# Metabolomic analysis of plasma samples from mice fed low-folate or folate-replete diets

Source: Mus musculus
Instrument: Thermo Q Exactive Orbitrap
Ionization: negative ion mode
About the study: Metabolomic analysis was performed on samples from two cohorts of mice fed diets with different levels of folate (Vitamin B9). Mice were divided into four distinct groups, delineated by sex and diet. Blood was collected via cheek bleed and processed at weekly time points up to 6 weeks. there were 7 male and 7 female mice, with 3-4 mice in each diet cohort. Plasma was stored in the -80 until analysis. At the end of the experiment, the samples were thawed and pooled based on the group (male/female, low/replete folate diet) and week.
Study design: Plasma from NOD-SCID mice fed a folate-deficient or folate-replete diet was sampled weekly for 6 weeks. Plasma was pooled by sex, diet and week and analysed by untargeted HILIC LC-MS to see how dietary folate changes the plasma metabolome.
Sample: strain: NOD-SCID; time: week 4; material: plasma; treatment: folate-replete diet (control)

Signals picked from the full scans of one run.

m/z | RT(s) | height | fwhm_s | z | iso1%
217.016 | 529 | 1.5e5 | 6 | - | -
216.945 | 529 | 1.2e5 | 10 | - | -
822.567 | 529 | 1.2e5 | 17 | - | -
102.020 | 529 | 1.0e5 | 23 | - | -
138.020 | 529 | 9.6e4 | 153 | - | -
269.213 | 529 | 7.6e4 | 22 | - | -
321.083 | 529 | 6.9e4 | 14 | - | -
380.073 | 529 | 6.8e4 | 12 | - | -
402.087 | 529 | 6.8e4 | 9 | - | -
295.229 | 529 | 5.9e4 | 22 | - | -
158.083 | 529 | 5.3e4 | 12 | - | -
122.025 | 529 | 4.9e4 | 21 | - | -
122.086 | 529 | 3.8e4 | 8 | - | -
71.014 | 530 | 4.4e5 | 8 | - | -
134.895 | 530 | 4.3e5 | 26 | - | -
425.065 | 530 | 3.5e5 | 7 | - | -
174.830 | 530 | 2.5e5 | 8 | - | -
258.983 | 530 | 2.5e5 | 9 | - | -
129.056 | 530 | 1.7e5 | 21 | - | -
116.035 | 530 | 1.6e5 | 21 | - | -
136.892 | 530 | 1.6e5 | 12 | - | -
347.076 | 530 | 1.3e5 | 9 | - | -
157.051 | 530 | 1.3e5 | 29 | - | -
211.974 | 530 | 1.2e5 | 6 | - | -
173.082 | 530 | 9.4e4 | 14 | - | -
112.988 | 530 | 9.3e4 | 8 | - | -
229.001 | 530 | 9.3e4 | 14 | - | -
202.073 | 530 | 8.6e4 | 6 | - | -
82.954 | 530 | 8.2e4 | 7 | - | -
218.811 | 530 | 8.1e4 | 12 | - | -
210.984 | 530 | 8.1e4 | 29 | - | -
468.154 | 530 | 7.8e4 | 7 | - | -
192.024 | 530 | 6.1e4 | 8 | - | -
868.571 | 530 | 5.6e4 | 29 | - | -
160.842 | 531 | 3.7e5 | 7 | - | -
162.840 | 531 | 2.5e5 | 24 | - | -
173.829 | 531 | 2.4e5 | 7 | - | -
74.025 | 531 | 2.4e5 | 10 | - | -
305.104 | 531 | 1.4e5 | 8 | - | -
139.007 | 531 | 1.4e5 | 7 | - | -
164.837 | 531 | 1.3e5 | 6 | - | -
159.067 | 531 | 1.1e5 | 16 | - | -
216.810 | 531 | 8.6e4 | 6 | - | -
424.068 | 531 | 7.8e4 | 8 | - | -
111.020 | 531 | 5.5e4 | 16 | - | -
106.041 | 531 | 5.3e4 | 13 | - | -
117.056 | 531 | 5.0e4 | 8 | - | -
122.033 | 531 | 4.1e4 | 9 | - | -
72.009 | 531 | 3.8e4 | 7 | - | -
306.101 | 533 | 4.7e5 | 8 | - | -
138.860 | 533 | 3.4e5 | 18 | - | -
75.009 | 533 | 2.0e5 | 37 | - | -
260.981 | 533 | 2.0e5 | 10 | - | -
303.234 | 533 | 1.3e5 | 25 | - | -
280.237 | 533 | 9.9e4 | 13 | - | -
887.920 | 533 | 8.5e4 | 16 | - | -
219.181 | 533 | 5.3e4 | 8 | - | -
155.071 | 533 | 5.2e4 | 28 | - | -
141.092 | 533 | 5.0e4 | 58 | - | -
195.811 | 534 | 4.5e5 | 13 | - | -
80.965 | 534 | 3.8e5 | 298 | - | -
888.122 | 534 | 1.3e5 | 8 | - | -
103.999 | 534 | 1.0e5 | 90 | - | -
169.087 | 534 | 5.9e4 | 71 | - | -
311.112 | 534 | 5.7e4 | 8 | - | -
483.098 | 534 | 5.4e4 | 7 | - | -
214.019 | 534 | 4.9e4 | 6 | - | -
175.062 | 534 | 4.7e4 | 9 | - | -
85.009 | 534 | 4.5e4 | 12 | - | -
298.115 | 535 | 3.9e5 | 17 | - | -
379.070 | 535 | 3.3e5 | 37 | - | -
199.805 | 535 | 2.5e5 | 14 | - | -
385.117 | 535 | 1.9e5 | 27 | - | -
139.007 | 535 | 1.5e5 | 10 | - | -
136.052 | 535 | 9.1e4 | 14 | - | -
221.033 | 535 | 8.9e4 | 8 | - | -
350.032 | 535 | 7.7e4 | 9 | - | -
329.125 | 535 | 7.0e4 | 7 | - | -
110.025 | 535 | 6.1e4 | 54 | - | -
176.010 | 535 | 5.3e4 | 9 | - | -
335.091 | 535 | 5.3e4 | 9 | - | -
177.041 | 536 | 2.2e5 | 14 | - | -
155.060 | 536 | 2.0e5 | 14 | - | -
162.077 | 536 | 1.4e5 | 15 | - | -
212.021 | 536 | 1.4e5 | 23 | - | -
110.072 | 536 | 1.3e5 | 15 | - | -
143.072 | 536 | 1.1e5 | 42 | - | -
161.010 | 536 | 9.1e4 | 20 | - | -
178.816 | 536 | 8.2e4 | 8 | - | -
367.069 | 536 | 7.8e4 | 27 | - | -
887.821 | 536 | 7.3e4 | 6 | - | -
342.112 | 536 | 7.1e4 | 12 | - | -
145.999 | 536 | 5.8e4 | 12 | - | -
680.248 | 536 | 5.3e4 | 7 | - | -
366.922 | 536 | 4.9e4 | 13 | - | -
126.056 | 536 | 4.6e4 | 10 | - | -
166.994 | 536 | 4.4e4 | 18 | - | -
186.115 | 536 | 3.9e4 | 16 | - | -
162.071 | 537 | 2.7e5 | 15 | - | -
137.036 | 537 | 2.0e5 | 15 | - | -
322.083 | 537 | 1.7e5 | 16 | - | -
140.072 | 537 | 1.1e5 | 20 | - | -
264.161 | 537 | 8.3e4 | 9 | - | -
297.109 | 537 | 5.8e4 | 7 | - | -
226.049 | 538 | 3.2e5 | 9 | - | -
334.127 | 538 | 2.9e5 | 12 | - | -
411.166 | 538 | 2.0e5 | 10 | - | -
554.213 | 538 | 1.5e5 | 8 | - | -
888.220 | 538 | 1.4e5 | 6 | - | -
436.160 | 538 | 1.4e5 | 8 | - | -
190.018 | 538 | 1.4e5 | 14 | - | -
78.959 | 538 | 8.3e4 | 9 | - | -
420.177 | 538 | 7.7e4 | 8 | - | -
397.117 | 538 | 7.6e4 | 8 | - | -
843.565 | 538 | 7.5e4 | 9 | - | -
302.102 | 538 | 6.6e4 | 12 | - | -
127.077 | 538 | 6.2e4 | 14 | - | -
192.989 | 538 | 5.6e4 | 5 | - | -
86.025 | 538 | 4.6e4 | 13 | - | -
365.053 | 538 | 4.4e4 | 9 | - | -
177.093 | 538 | 4.0e4 | 7 | - | -
125.900 | 539 | 4.9e5 | 13 | - | -
188.021 | 539 | 3.5e5 | 13 | - | -
328.117 | 539 | 3.0e5 | 12 | - | -
316.117 | 539 | 1.9e5 | 12 | - | -
83.014 | 539 | 1.5e5 | 16 | - | -
152.996 | 539 | 1.5e5 | 12 | - | -
212.066 | 539 | 1.3e5 | 16 | - | -
152.044 | 539 | 1.2e5 | 13 | - | -
166.039 | 539 | 1.2e5 | 10 | - | -
445.125 | 539 | 8.1e4 | 10 | - | -
288.121 | 539 | 7.0e4 | 9 | - | -
118.080 | 539 | 7.0e4 | 22 | - | -
556.210 | 539 | 5.9e4 | 6 | - | -
465.305 | 539 | 5.8e4 | 10 | - | -
91.029 | 539 | 4.9e4 | 44 | - | -
85.010 | 539 | 4.5e4 | 8 | - | -
112.052 | 541 | 1.8e5 | 12 | - | -
870.594 | 541 | 1.5e5 | 211 | - | -
343.138 | 541 | 1.3e5 | 12 | - | -
396.096 | 541 | 8.1e4 | 15 | - | -
84.009 | 541 | 6.0e4 | 25 | - | -
341.074 | 541 | 4.9e4 | 8 | - | -
124.041 | 541 | 4.9e4 | 20 | - | -
367.290 | 541 | 4.8e4 | 22 | - | -
93.046 | 541 | 4.3e4 | 12 | - | -
198.955 | 541 | 4.3e4 | 7 | - | -
283.114 | 542 | 4.9e5 | 9 | - | -
352.094 | 542 | 4.3e5 | 10 | - | -
439.150 | 542 | 3.9e5 | 13 | 1 | 22
341.151 | 542 | 1.9e5 | 12 | - | -
401.077 | 542 | 7.9e4 | 24 | - | -
367.075 | 542 | 6.5e4 | 13 | - | -
91.778 | 542 | 6.3e4 | 27 | - | -
316.126 | 542 | 5.9e4 | 12 | - | -
127.040 | 542 | 5.5e4 | 10 | - | -
211.098 | 542 | 4.8e4 | 12 | - | -
136.033 | 542 | 3.5e4 | 10 | - | -
92.048 | 543 | 3.9e5 | 10 | - | -
310.115 | 543 | 1.8e5 | 12 | - | -
380.073 | 543 | 5.1e4 | 6 | - | -
320.008 | 543 | 5.0e4 | 12 | - | -
384.120 | 543 | 4.9e4 | 24 | - | -
89.038 | 543 | 4.1e4 | 10 | - | -
224.066 | 544 | 1.2e5 | 15 | - | -
520.157 | 544 | 7.4e4 | 10 | - | -
268.104 | 544 | 6.9e4 | 10 | - | -
139.007 | 545 | 2.1e5 | 12 | - | -
125.018 | 545 | 1.1e5 | 12 | - | -
216.810 | 545 | 9.5e4 | 14 | - | -
278.982 | 545 | 8.3e4 | 16 | - | -
438.985 | 545 | 6.3e4 | 13 | - | -
553.163 | 545 | 5.5e4 | 12 | - | -
294.180 | 545 | 3.8e4 | 16 | - | -
176.045 | 546 | 1.8e5 | 10 | - | -
218.807 | 546 | 9.0e4 | 12 | - | -
199.000 | 546 | 8.3e4 | 27 | - | -
168.051 | 546 | 8.1e4 | 37 | - | -
866.562 | 546 | 8.1e4 | 78 | - | -
117.056 | 546 | 5.4e4 | 6 | - | -
295.228 | 546 | 4.5e4 | 10 | - | -
93.019 | 546 | 3.8e4 | 7 | - | -
218.811 | 548 | 1.0e5 | 15 | - | -
223.029 | 548 | 1.0e5 | 25 | - | -
185.056 | 548 | 6.8e4 | 12 | - | -
116.929 | 548 | 6.3e4 | 22 | - | -
191.068 | 548 | 5.9e4 | 14 | - | -
462.098 | 548 | 5.5e4 | 16 | - | -
887.721 | 548 | 4.7e4 | 8 | - | -
127.021 | 548 | 4.3e4 | 13 | - | -
174.829 | 549 | 4.4e5 | 9 | - | -
139.985 | 549 | 1.9e5 | 17 | - | -
463.094 | 549 | 1.7e5 | 18 | - | -
275.000 | 549 | 1.6e5 | 16 | - | -
214.073 | 549 | 1.3e5 | 9 | - | -
221.013 | 549 | 9.2e4 | 13 | - | -
245.115 | 549 | 8.3e4 | 15 | - | -
214.811 | 549 | 7.5e4 | 12 | - | -
427.061 | 549 | 6.4e4 | 8 | - | -
424.068 | 549 | 5.8e4 | 9 | - | -
